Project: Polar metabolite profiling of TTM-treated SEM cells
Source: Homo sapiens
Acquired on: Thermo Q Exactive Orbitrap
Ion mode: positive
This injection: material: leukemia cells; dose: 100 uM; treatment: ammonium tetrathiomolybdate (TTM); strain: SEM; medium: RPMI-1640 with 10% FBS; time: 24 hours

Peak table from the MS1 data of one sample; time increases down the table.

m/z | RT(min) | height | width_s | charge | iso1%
449.339 | 7.41 | 1.8e5 | 76 | - | -
151.051 | 7.41 | 1.8e5 | 9 | - | -
274.112 | 7.41 | 1.6e5 | 13 | - | -
382.135 | 7.41 | 1.4e5 | 21 | - | -
170.093 | 7.43 | 5.8e5 | 92 | - | -
122.024 | 7.43 | 2.1e5 | 21 | - | -
303.100 | 7.43 | 2.0e5 | 12 | - | -
367.135 | 7.43 | 1.4e5 | 7 | - | -
275.077 | 7.43 | 1.4e5 | 29 | - | -
197.093 | 7.45 | 4.1e5 | 21 | - | -
209.093 | 7.45 | 3.8e5 | 17 | - | -
329.135 | 7.45 | 2.2e5 | 31 | - | -
118.050 | 7.45 | 1.5e5 | 5 | - | -
277.112 | 7.45 | 1.4e5 | 23 | - | -
251.067 | 7.45 | 1.4e5 | 10 | - | -
320.135 | 7.45 | 1.4e5 | 18 | - | -
409.146 | 7.47 | 4.1e5 | 16 | - | -
352.136 | 7.47 | 3.2e5 | 14 | - | -
413.141 | 7.47 | 3.1e5 | 18 | - | -
156.139 | 7.47 | 2.2e5 | 90 | - | -
316.065 | 7.47 | 2.1e5 | 20 | - | -
288.072 | 7.47 | 1.4e5 | 35 | - | -
214.100 | 7.47 | 1.4e5 | 8 | - | -
265.082 | 7.47 | 1.4e5 | 21 | - | -
306.082 | 7.47 | 1.3e5 | 12 | - | -
168.030 | 7.49 | 5.3e5 | 21 | - | -
190.085 | 7.49 | 3.4e5 | 18 | - | -
402.104 | 7.49 | 1.8e5 | 36 | - | -
171.186 | 7.51 | 2.1e5 | 84 | - | -
312.071 | 7.51 | 1.3e5 | 14 | - | -
172.080 | 7.53 | 8.1e5 | 15 | - | -
148.061 | 7.53 | 7.2e5 | 22 | - | -
124.063 | 7.53 | 3.4e5 | 16 | - | -
117.114 | 7.53 | 3.0e5 | 29 | - | -
222.117 | 7.53 | 1.8e5 | 27 | - | -
371.110 | 7.53 | 1.7e5 | 36 | - | -
131.118 | 7.53 | 1.6e5 | 58 | - | -
148.097 | 7.53 | 1.6e5 | 15 | - | -
231.062 | 7.53 | 1.4e5 | 8 | - | -
276.072 | 7.55 | 6.3e5 | 27 | - | -
721.509 | 7.55 | 6.0e5 | 96 | 1 | 63
339.140 | 7.55 | 5.9e5 | 23 | - | -
194.067 | 7.55 | 4.6e5 | 22 | - | -
194.057 | 7.55 | 2.5e5 | 29 | - | -
333.130 | 7.55 | 2.2e5 | 44 | - | -
788.618 | 7.55 | 1.9e5 | 68 | - | -
164.056 | 7.55 | 1.8e5 | 32 | - | -
434.131 | 7.55 | 1.7e5 | 39 | - | -
389.120 | 7.55 | 1.6e5 | 21 | - | -
533.985 | 7.55 | 1.5e5 | 13 | - | -
197.056 | 7.55 | 1.4e5 | 6 | - | -
136.022 | 7.55 | 1.4e5 | 12 | - | -
236.114 | 7.55 | 1.3e5 | 9 | - | -
213.124 | 7.55 | 1.2e5 | 7 | - | -
122.082 | 7.57 | 6.9e5 | 13 | - | -
177.088 | 7.57 | 4.1e5 | 25 | - | -
158.082 | 7.57 | 3.3e5 | 37 | - | -
308.157 | 7.57 | 3.3e5 | 27 | - | -
200.067 | 7.57 | 1.8e5 | 10 | - | -
216.049 | 7.57 | 1.7e5 | 6 | - | -
270.061 | 7.57 | 1.6e5 | 23 | - | -
335.146 | 7.57 | 1.4e5 | 6 | - | -
160.134 | 7.58 | 2.8e5 | 16 | - | -
189.098 | 7.58 | 2.1e5 | 12 | - | -
193.061 | 7.58 | 2.1e5 | 22 | - | -
327.131 | 7.58 | 2.0e5 | 14 | - | -
350.146 | 7.58 | 1.5e5 | 10 | - | -
230.028 | 7.60 | 8.2e5 | 28 | - | -
240.051 | 7.60 | 1.8e5 | 20 | - | -
251.989 | 7.60 | 1.6e5 | 18 | - | -
236.015 | 7.62 | 6.3e5 | 29 | - | -
176.129 | 7.62 | 6.0e5 | 16 | - | -
194.085 | 7.62 | 3.3e5 | 41 | - | -
151.080 | 7.62 | 2.4e5 | 35 | - | -
264.072 | 7.62 | 1.9e5 | 28 | - | -
176.056 | 7.62 | 1.5e5 | 14 | - | -
155.107 | 7.62 | 1.3e5 | 17 | - | -
132.102 | 7.62 | 1.3e5 | 8 | - | -
174.040 | 7.64 | 6.2e5 | 32 | - | -
144.102 | 7.64 | 3.2e5 | 17 | - | -
224.103 | 7.64 | 1.8e5 | 15 | - | -
211.109 | 7.64 | 1.7e5 | 14 | - | -
259.141 | 7.64 | 1.6e5 | 13 | - | -
186.096 | 7.64 | 1.5e5 | 8 | - | -
306.083 | 7.64 | 1.5e5 | 12 | - | -
217.119 | 7.64 | 1.4e5 | 8 | - | -
318.130 | 7.66 | 2.9e5 | 38 | - | -
398.130 | 7.66 | 2.1e5 | 35 | - | -
271.152 | 7.68 | 2.8e5 | 35 | - | -
250.052 | 7.68 | 2.2e5 | 21 | - | -
276.119 | 7.68 | 1.8e5 | 23 | - | -
122.060 | 7.68 | 1.7e5 | 14 | - | -
312.093 | 7.68 | 1.7e5 | 22 | - | -
318.081 | 7.70 | 5.5e5 | 18 | - | -
258.061 | 7.70 | 2.8e5 | 35 | - | -
147.092 | 7.70 | 1.7e5 | 17 | - | -
384.093 | 7.70 | 1.6e5 | 6 | - | -
312.071 | 7.70 | 1.5e5 | 6 | - | -
287.077 | 7.72 | 4.1e5 | 23 | - | -
438.126 | 7.72 | 1.9e5 | 17 | - | -
96.045 | 7.72 | 1.1e5 | 6 | - | -
245.114 | 7.74 | 8.9e5 | 44 | - | -
89.035 | 7.74 | 4.9e5 | 13 | - | -
403.086 | 7.74 | 3.1e5 | 25 | - | -
230.187 | 7.74 | 3.0e5 | 26 | - | -
412.146 | 7.74 | 1.7e5 | 7 | - | -
223.072 | 7.74 | 1.7e5 | 7 | - | -
277.137 | 7.74 | 1.6e5 | 12 | - | -
317.049 | 7.74 | 1.5e5 | 12 | - | -
290.124 | 7.74 | 1.5e5 | 18 | - | -
355.065 | 7.74 | 1.3e5 | 9 | - | -
255.098 | 7.76 | 8.2e5 | 46 | - | -
161.056 | 7.76 | 2.3e5 | 7 | - | -
266.067 | 7.76 | 2.2e5 | 12 | - | -
345.093 | 7.76 | 2.2e5 | 18 | - | -
396.151 | 7.76 | 1.9e5 | 36 | - | -
284.197 | 7.76 | 1.9e5 | 45 | - | -
145.170 | 7.76 | 1.9e5 | 23 | - | -
408.115 | 7.76 | 1.7e5 | 13 | - | -
331.065 | 7.76 | 1.5e5 | 9 | - | -
261.072 | 7.76 | 1.3e5 | 14 | - | -
300.120 | 7.76 | 1.2e5 | 12 | - | -
175.108 | 7.78 | 7.5e5 | 17 | - | -
345.081 | 7.78 | 2.5e5 | 30 | - | -
147.029 | 7.78 | 1.7e5 | 32 | - | -
442.963 | 7.78 | 1.6e5 | 7 | - | -
302.135 | 7.78 | 1.5e5 | 22 | - | -
101.071 | 7.78 | 1.4e5 | 14 | - | -
246.059 | 7.80 | 6.9e5 | 10 | - | -
426.989 | 7.80 | 6.1e5 | 13 | - | -
218.114 | 7.80 | 4.7e5 | 14 | - | -
302.099 | 7.80 | 3.6e5 | 18 | - | -
373.076 | 7.80 | 2.1e5 | 36 | - | -
338.087 | 7.80 | 1.5e5 | 9 | - | -
416.120 | 7.80 | 1.5e5 | 24 | - | -
521.114 | 7.82 | 3.8e5 | 14 | - | -
386.996 | 7.82 | 2.9e5 | 18 | - | -
448.971 | 7.82 | 2.1e5 | 12 | - | -
301.151 | 7.82 | 2.0e5 | 10 | - | -
338.145 | 7.83 | 2.2e5 | 18 | - | -
207.098 | 7.83 | 1.5e5 | 7 | - | -
195.038 | 7.85 | 2.6e5 | 14 | - | -
210.077 | 7.85 | 1.4e5 | 14 | - | -
256.046 | 7.87 | 7.7e5 | 32 | - | -
150.128 | 7.87 | 4.7e5 | 88 | - | -
244.094 | 7.87 | 1.7e5 | 14 | - | -
317.079 | 7.89 | 3.9e5 | 8 | - | -
157.134 | 7.89 | 3.2e5 | 145 | - | -
810.135 | 7.89 | 2.3e5 | 10 | - | -
307.041 | 7.89 | 2.0e5 | 6 | - | -
129.103 | 7.89 | 1.9e5 | 9 | - | -
354.140 | 7.89 | 1.8e5 | 28 | - | -
116.144 | 7.89 | 1.6e5 | 8 | - | -
348.141 | 7.89 | 1.6e5 | 17 | - | -
146.166 | 7.89 | 1.5e5 | 18 | - | -
75.076 | 7.91 | 1.8e5 | 8 | - | -
131.118 | 7.91 | 1.8e5 | 12 | - | -
211.108 | 7.91 | 1.4e5 | 9 | - | -
375.084 | 7.93 | 5.8e5 | 9 | - | -
174.063 | 7.95 | 5.3e5 | 23 | - | -
290.270 | 7.95 | 3.4e5 | 138 | - | -
327.120 | 7.95 | 3.2e5 | 21 | - | -
331.045 | 7.95 | 2.8e5 | 9 | - | -
203.050 | 7.95 | 2.4e5 | 9 | - | -
181.059 | 7.95 | 1.8e5 | 5 | - | -
377.100 | 7.97 | 4.3e5 | 13 | - | -
413.111 | 7.97 | 3.5e5 | 9 | - | -
167.038 | 7.97 | 3.3e5 | 11 | - | -
354.084 | 7.97 | 2.7e5 | 11 | - | -
369.072 | 7.97 | 2.4e5 | 8 | - | -
722.512 | 7.97 | 2.4e5 | 18 | - | -
308.135 | 7.97 | 2.2e5 | 8 | - | -
116.067 | 7.97 | 2.1e5 | 13 | - | -
121.081 | 7.97 | 1.8e5 | 11 | - | -
279.091 | 7.99 | 2.8e5 | 41 | - | -
357.130 | 7.99 | 2.5e5 | 10 | - | -
188.104 | 8.01 | 7.0e5 | 28 | - | -
100.112 | 8.01 | 6.7e5 | 191 | - | -
200.103 | 8.01 | 5.6e5 | 33 | - | -
415.136 | 8.01 | 3.5e5 | 33 | - | -
123.100 | 8.01 | 2.5e5 | 54 | - | -
116.107 | 8.01 | 2.4e5 | 93 | - | -
473.266 | 8.01 | 2.3e5 | 179 | - | -
290.135 | 8.01 | 2.2e5 | 29 | - | -
266.124 | 8.01 | 2.0e5 | 9 | - | -
343.114 | 8.03 | 7.5e5 | 31 | - | -
127.051 | 8.03 | 5.8e5 | 22 | - | -
171.064 | 8.03 | 5.7e5 | 18 | - | -
166.051 | 8.03 | 4.7e5 | 59 | - | -
168.043 | 8.03 | 4.4e5 | 15 | - | -
251.124 | 8.03 | 3.9e5 | 49 | - | -
188.056 | 8.03 | 3.5e5 | 22 | - | -
270.098 | 8.03 | 3.4e5 | 120 | - | -
140.054 | 8.03 | 3.3e5 | 20 | - | -
213.051 | 8.03 | 2.9e5 | 20 | - | -
118.050 | 8.03 | 2.6e5 | 13 | - | -
89.108 | 8.03 | 2.5e5 | 53 | - | -
259.101 | 8.03 | 2.3e5 | 15 | - | -
319.114 | 8.04 | 5.8e5 | 22 | - | -
221.066 | 8.04 | 5.6e5 | 16 | - | -
